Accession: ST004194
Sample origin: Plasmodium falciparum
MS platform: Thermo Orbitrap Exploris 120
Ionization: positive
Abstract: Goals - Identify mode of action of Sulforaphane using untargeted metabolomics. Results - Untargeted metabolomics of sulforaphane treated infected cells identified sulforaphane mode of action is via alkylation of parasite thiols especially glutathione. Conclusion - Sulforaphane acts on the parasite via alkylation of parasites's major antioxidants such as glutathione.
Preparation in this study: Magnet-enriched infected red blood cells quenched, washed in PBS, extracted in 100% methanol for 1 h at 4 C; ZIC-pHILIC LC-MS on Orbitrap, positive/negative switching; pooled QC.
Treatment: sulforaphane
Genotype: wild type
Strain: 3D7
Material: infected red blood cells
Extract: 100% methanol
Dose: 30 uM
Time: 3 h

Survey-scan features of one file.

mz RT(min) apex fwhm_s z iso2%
75.613 1.04 9.4e5 12 - -
340.246 1.04 4.8e5 36 2 -
74.096 1.09 6.1e5 26 - -
209.165 1.09 5.2e5 82 - -
144.982 1.15 1.7e6 16 - -
229.182 1.17 3.0e5 81 - -
340.273 1.18 4.8e5 11 2 -
144.982 1.20 1.7e6 11 - -
351.251 1.20 2.7e5 8 - -
340.273 1.26 5.0e5 18 - -
81.045 1.29 2.0e6 10 - -
171.113 1.29 1.4e6 23 - -
100.112 1.33 5.0e5 11 - -
227.168 1.33 3.8e5 34 - -
90.091 1.36 1.5e6 54 - -
81.045 1.39 2.0e6 5 - -
144.982 1.44 1.8e6 8 - -
315.300 1.44 3.2e5 60 - -
75.502 1.46 2.6e6 31 - -
171.113 1.46 1.6e6 6 - -
75.613 1.46 9.9e5 23 - -
74.096 1.46 6.3e5 11 - -
81.045 1.47 2.1e6 5 - -
679.550 1.47 3.7e5 55 - -
340.246 1.52 5.1e5 40 2 -
166.089 1.52 4.0e5 32 - -
227.168 1.52 3.6e5 27 - -
104.107 1.52 2.7e5 4 - -
340.249 1.55 3.8e5 24 2 -
81.045 1.62 2.1e6 9 - -
171.113 1.62 1.5e6 10 - -
340.273 1.65 4.0e5 47 2 -
100.112 1.68 5.2e5 25 - -
75.502 1.70 2.5e6 18 - -
81.045 1.70 2.3e6 5 - -
75.613 1.70 9.5e5 17 - -
302.565 1.70 2.5e5 8 - -
144.982 1.73 1.7e6 16 - -
90.091 1.73 1.7e6 17 - -
171.113 1.73 1.6e6 23 - -
